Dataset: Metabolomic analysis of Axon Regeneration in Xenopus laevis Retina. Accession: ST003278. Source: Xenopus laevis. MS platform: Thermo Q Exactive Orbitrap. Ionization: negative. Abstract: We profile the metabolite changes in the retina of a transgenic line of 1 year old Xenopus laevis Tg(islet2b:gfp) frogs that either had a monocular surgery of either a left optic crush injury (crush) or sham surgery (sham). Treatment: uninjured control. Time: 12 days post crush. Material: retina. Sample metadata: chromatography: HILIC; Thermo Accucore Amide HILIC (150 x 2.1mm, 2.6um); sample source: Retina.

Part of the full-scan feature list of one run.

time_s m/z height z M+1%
66 135.9119 4.1e3 - -
66 172.0630 3.5e3 - -
66 309.0666 3.4e3 - -
66 319.9790 3.4e3 - -
66 345.9826 3.1e3 - -
67 158.8700 3.1e4 - -
68 136.8647 6.3e3 - -
69 132.8631 6.5e3 - -
69 204.8840 3.3e3 - -
70 178.8797 6.4e4 - -
70 162.8654 8.6e3 - -
70 123.9101 6.7e3 - -
70 255.8817 3.9e3 - -
70 167.0046 3.4e3 - -
71 226.8010 6.4e3 - -
72 217.8617 3.0e3 - -
73 221.7964 5.3e3 - -
73 288.0876 3.6e3 - -
74 159.8679 3.5e4 - -
75 173.0844 5.2e4 - -
75 168.9886 4.7e4 - -
75 194.9881 3.0e4 1 9
75 135.9700 2.6e4 - -
75 138.0046 2.5e4 - -
75 129.9748 1.2e4 - -
75 172.0633 7.6e3 - -
75 172.1102 7.1e3 - -
75 189.8918 6.4e3 - -
75 132.8818 6.4e3 - -
75 132.8505 6.2e3 - -
75 134.8477 6.0e3 - -
75 134.8801 5.9e3 - -
75 408.1794 4.6e3 - -
75 202.8695 4.5e3 - -
75 419.0846 3.0e3 - -
76 91.0004 4.9e3 - -
76 335.7378 3.2e3 - -
77 158.8700 3.6e4 - -
78 144.9909 4.2e4 - -
78 226.9783 3.3e3 - -
